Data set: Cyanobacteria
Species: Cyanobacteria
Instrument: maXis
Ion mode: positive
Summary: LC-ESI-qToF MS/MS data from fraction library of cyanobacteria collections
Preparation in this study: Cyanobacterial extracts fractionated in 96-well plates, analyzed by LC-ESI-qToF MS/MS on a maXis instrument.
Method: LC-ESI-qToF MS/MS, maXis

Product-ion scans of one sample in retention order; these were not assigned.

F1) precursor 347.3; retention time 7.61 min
30-100%	347.3
5-30%	235.1 114.2 147.0 151.1 258.0 269.2 347.2 286.9 261.0 161.1 299.0 345.2 345.3 302.9 267.2

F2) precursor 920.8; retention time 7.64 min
30-100%	790.0 159.0 357.2 471.1 753.2 227.0 742.0 864.5 867.8 318.9 547.8 782.9 786.7 855.7 678.0 719.9 504.2 437.4 780.8 784.7 656.3 675.8 721.1 547.7 357.8

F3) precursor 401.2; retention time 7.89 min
30-100%	321.2 322.2
5-30%	401.2 383.3 401.2 380.7 399.3 187.1 254.5 260.1 299.3 318.7 91.0 282.0 315.8 302.2 164.7 93.4 324.4 401.4 401.3 330.9
0-5%	159.0 324.2 399.2 344.9 306.6 339.2

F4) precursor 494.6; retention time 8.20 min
30-100%	494.6
5-30%	288.9 227.0 173.1 318.6 178.0 478.2 483.8 471.1 492.2 232.6 305.9 397.2 220.9 465.4 471.3 270.3 234.9 385.2 409.1 413.3 424.9 360.9 372.2 235.1 362.9 112.9 221.1 337.0 492.4

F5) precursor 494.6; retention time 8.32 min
30-100%	494.6
5-30%	220.9 226.9 288.9 494.8 424.9 159.0 205.0 370.9 233.0 288.8 409.9 491.4 356.9 425.9 362.9 446.8
0-5%	364.2 307.9 424.2 389.8 428.1 444.2 323.1

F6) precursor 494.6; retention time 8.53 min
30-100%	494.6
5-30%	288.9 270.3 310.2 400.2 362.9 255.3 204.8 381.3 89.3 395.1 355.1 289.1

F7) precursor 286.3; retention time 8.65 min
30-100%	286.3
5-30%	240.2 108.6 139.9 168.9 253.2 204.9 140.1 286.3 284.3

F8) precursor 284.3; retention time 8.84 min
30-100%	284.3
0-5%	282.3 260.7 170.2 214.4 112.4 267.8 65.7 200.2 284.4 201.5 268.3 165.2 102.1 111.8 266.3 62.3 172.1 266.2 189.0 204.8 266.0 135.1 109.1 127.7 275.3 221.0 130.1 208.1 147.5 177.0 250.2

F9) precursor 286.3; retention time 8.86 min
30-100%	286.3 284.3
5-30%	268.3
0-5%	100.8 95.4 176.8 275.7 155.0 163.1 286.1 286.1 225.0 243.1 267.3 269.3 210.2 233.1 163.1 199.1 220.9 209.2 268.3 154.9 184.8 78.1 100.6 187.9 203.2 248.2 284.7 250.1 252.6 286.7

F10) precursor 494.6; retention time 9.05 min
30-100%	494.6
5-30%	227.0 381.3
0-5%	288.9 490.9 220.9 411.4 289.9 292.9 424.9 398.4 494.5 379.6 270.3 283.2 455.1 472.6 492.8 317.0 464.6 155.1 159.0 383.3 260.8 293.0 296.9 71.4 135.0 419.6 455.2 464.8 172.1 423.3

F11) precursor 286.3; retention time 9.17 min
30-100%	286.3
5-30%	284.3 220.9 83.2
0-5%	261.9 133.1 284.4 268.3 284.2 251.5 84.6 192.1 243.9 164.1 82.9 127.1 201.9 214.9 266.3

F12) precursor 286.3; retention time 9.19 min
30-100%	286.3
5-30%	268.3 46.7 195.0 225.1
0-5%	216.9 220.9 256.3 116.1 268.2 284.3 216.0 286.2 227.0 284.3 261.2 284.2 220.1

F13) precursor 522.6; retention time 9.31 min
30-100%	522.6
5-30%	520.6 266.0 519.3 485.8 186.9 184.9 288.9 246.9 264.0 453.3 320.9 344.0 456.9 515.4 520.3 386.2 496.7 498.7 500.2

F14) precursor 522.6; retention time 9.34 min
30-100%	522.6
5-30%	520.6 214.2 272.3 506.0 249.9 288.1 427.3 143.1 288.6 328.9 376.2 456.8 235.1 199.2 519.5 293.2 308.3 477.2 320.9 470.2 220.9 301.2 214.7 184.9 221.1 407.8 451.8 504.6 519.3
0-5%	522.3

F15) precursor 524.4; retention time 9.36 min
30-100%	522.6 524.4
5-30%	524.6 252.9 123.1 270.3 272.7 301.7 519.0 108.0 134.0 442.6 458.9 214.2 378.9 126.1 388.8 248.9 251.4 466.3 227.0 462.8 463.4 517.5 522.4

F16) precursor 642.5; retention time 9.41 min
30-100%	642.4
5-30%	227.0 362.9 332.3 356.9 507.1 622.5 442.9 640.4 166.6 288.9 380.3 443.9 463.0 305.2 512.3 564.8 634.9 438.2 503.9 468.8 527.4 564.7 572.6 632.0 640.0 219.2 333.2 515.9 554.0 301.2 304.9 510.9 532.8 640.6 243.9

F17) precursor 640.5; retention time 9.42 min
30-100%	226.9 235.1 437.9 614.3 277.1 301.2 538.6 256.1 508.0 434.8 640.4 312.3 261.2 426.1 159.0 229.0 511.8 614.4 306.9 391.8 640.3 362.9 372.2 591.3 283.3 287.2 439.9 471.3 631.5 334.3 439.1 624.4
5-30%	371.2 638.4

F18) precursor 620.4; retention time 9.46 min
30-100%	620.4
5-30%	618.4 617.9 617.4 363.3 380.3 247.1 618.6 105.0 135.1 165.8 288.9 574.3 145.1 416.9 387.0 505.8 215.2 352.9 617.5 226.9 229.0 385.2 339.1 340.2 583.1
0-5%	313.8 336.9 618.4

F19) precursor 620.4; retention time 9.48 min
30-100%	620.4
5-30%	201.0 617.9 373.2 129.0 420.9 618.4 263.1 617.4 618.0 489.1 159.0 584.4 199.1 593.7 230.9 409.7 288.9 362.9 617.5 618.4

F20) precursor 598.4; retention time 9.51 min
30-100%	598.4
5-30%	226.9 596.4 144.1 312.2 447.7 587.9 210.1 596.6 288.9 575.3 362.9 507.2 539.3 587.9 306.9 595.4 598.5 430.9
0-5%	596.8

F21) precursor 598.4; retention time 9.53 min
30-100%	598.4
5-30%	596.4 595.9 595.4 461.3 596.2 530.9 324.2 159.0 408.9 463.8 357.2 598.5 188.1 334.0 539.2 573.2 587.4 207.1 397.8 227.0 554.9 591.9 593.3 596.5 232.1 236.1 306.9 574.7 394.9 482.8 555.3 588.4 177.1 362.9 529.2

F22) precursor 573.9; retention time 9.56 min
30-100%	573.9 540.3 188.1 565.4 563.4 573.8 439.8 509.9 532.5 304.9 358.2 529.0 265.2 420.9 227.0 348.3 167.2 293.1 566.9 159.0

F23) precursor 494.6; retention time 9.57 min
30-100%	494.6
5-30%	227.0
0-5%	288.9 356.9 424.9 242.3 344.7 441.4 362.9 454.2 318.4 242.8 459.3 296.3 315.9 396.0 491.3 363.0 381.2 430.9 446.1 492.5 185.2 289.4 387.3 435.1 492.5 305.6 270.3 494.7 494.7

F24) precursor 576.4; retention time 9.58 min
30-100%	576.4
5-30%	573.4 574.4 306.9 443.9 566.2 159.0 226.9 511.2 209.0 450.3 265.2 371.8 269.0 288.9 232.6 314.2 463.3 509.1 249.2 482.3 510.6 576.5 269.1 282.3 307.9 565.4 573.5 363.3 374.9 229.7 371.2 557.4

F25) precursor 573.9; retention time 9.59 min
30-100%	573.9 540.0 221.2 439.3 166.1 188.1 300.8 507.3 235.1 226.9 473.3 550.0 288.9 376.9 428.1 460.0 571.4
5-30%	334.2 309.1 372.2 417.0 508.1 215.2 306.9 571.3 429.8 442.9 437.2

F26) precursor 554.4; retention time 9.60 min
30-100%	554.4
5-30%	227.0 543.9 551.9 348.9 220.3 505.3 255.1 353.9 416.9 551.6 499.2 513.5 221.3 554.1 441.3 469.1 550.8 552.4 352.8 404.9 551.8 216.9 279.2 333.2 349.3 515.0 551.6 311.3 401.3 488.9 544.4 287.8
0-5%	352.9 552.6 552.8

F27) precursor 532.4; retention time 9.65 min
30-100%	532.4
5-30%	530.4 308.9 254.1 227.0 228.0 530.3 54.1 239.1 358.8 529.3 463.3 530.8 395.0 395.7 529.4 208.6 521.4 447.1 465.2 498.3 212.5 447.3
0-5%	270.3 260.9 263.1 311.2 418.3 493.9 276.2 278.9 394.7 177.1 488.0 530.3 244.4

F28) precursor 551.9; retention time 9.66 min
30-100%	551.6 242.9 268.3 551.9 227.0 379.6 483.9 549.3 223.1 254.3 543.4 186.9 313.2 199.1 262.9 549.6 169.2 336.9 220.9 311.9 465.2

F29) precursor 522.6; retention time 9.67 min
30-100%	522.6
5-30%	320.9 270.3 520.6 453.2 184.9 519.2 522.7 288.9 297.3
0-5%	208.1 306.9 357.1 419.2 506.5 200.9 390.8 519.3 519.4 271.3 285.1 503.4 388.9

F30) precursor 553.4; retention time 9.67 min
30-100%	553.4
5-30%	227.0 211.1 551.4 518.4 471.3 551.9 417.2 482.2 542.9 543.4 349.3 371.2 529.0 553.3 294.9 371.2 546.0 194.1 216.9 231.2 353.0 416.9 461.8 550.6

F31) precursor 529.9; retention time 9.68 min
30-100%	521.8 465.2 233.2 250.2 527.4 386.2 54.5 329.2 298.7 527.6 59.6 358.3 521.4 526.5 529.9 460.2 515.4 522.4 530.2 457.4 294.9 159.0 227.0 385.4 394.9 528.4

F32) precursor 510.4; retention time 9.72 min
30-100%	508.6 510.3
5-30%	510.6 499.9 373.2 508.3 477.7
0-5%	510.4 506.1 510.6 499.3 463.3 384.7 187.0 134.1 232.1 333.3 225.2 256.3 333.2 507.3 471.3 144.1 308.9 341.4 156.9 490.3 500.9 381.2 467.1 216.9 359.8 445.1 467.3 510.3 242.9

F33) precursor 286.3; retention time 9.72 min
30-100%	286.3
5-30%	284.3 172.7 284.3 109.1 169.1 191.6 286.2 149.1 181.5 176.9 210.9 60.3 187.1 284.2 242.3

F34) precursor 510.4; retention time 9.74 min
30-100%	508.6 510.3
5-30%	510.6 508.7 499.4 500.3 306.9 91.0 507.9 254.7 261.1 510.3
0-5%	295.1 306.9 507.3 507.8 510.2 327.2 256.3 476.8 492.6 371.2 373.2 159.0 385.4 465.2 507.6 508.4 305.2 508.4 303.9 226.9 326.3 439.1 332.8 450.0

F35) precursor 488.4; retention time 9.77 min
30-100%	488.3
5-30%	137.8 269.1 235.1 452.3 347.8 478.3 465.2 349.9 275.2 87.7 358.3 477.4 216.9 428.1 356.3 203.1 318.9 226.9 485.4 486.5

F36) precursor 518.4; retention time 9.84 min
30-100%	226.9 516.4 515.3 371.3 386.0 518.4 314.8 447.9 450.9 515.4 294.9 337.1 468.9 473.3 168.3 293.2 381.6 452.4 516.5 518.6
5-30%	518.3

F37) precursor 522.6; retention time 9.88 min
30-100%	522.6
5-30%	520.6
0-5%	522.7 488.3 316.9 522.7 463.0 478.5 488.8 97.1 507.5 320.9 159.0 200.9 522.4 406.6 485.3 236.1 362.9 375.0 185.9 257.1 506.5 519.0 437.1 269.3 413.2 489.8 522.8 366.3 510.6 518.9 520.3 210.9 216.9 284.3

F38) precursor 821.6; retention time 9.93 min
30-100%	821.6 227.0
5-30%	362.9 386.1 159.0 800.4 259.9 287.2 329.3 787.0 294.9 755.7 259.9 443.8 524.2 821.4 270.0 378.9 498.9 819.5 819.6 362.3 554.0 229.0 359.2 379.3 494.6 817.6 495.6 703.9 434.9 515.9 593.8 821.5 688.8
0-5%	430.9

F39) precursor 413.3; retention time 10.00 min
30-100%	413.3
5-30%	410.5 301.1 109.1 411.5 358.0 277.9 305.1 394.3
0-5%	201.9 393.4 410.8 163.1 215.3 302.1 213.2 303.1 264.5 231.2 413.2 411.4 371.2 411.3

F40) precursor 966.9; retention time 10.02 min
30-100%	495.3 494.6 495.6 227.0
5-30%	496.3 288.9 235.4 496.6 218.9 465.2 58.5 371.2 479.0 520.2 406.8 418.2 441.2 497.3 547.6 494.7 858.4 59.7 496.2 547.3 818.7 418.9 430.2 567.0 696.1 141.1 492.3 536.3 741.7 413.3
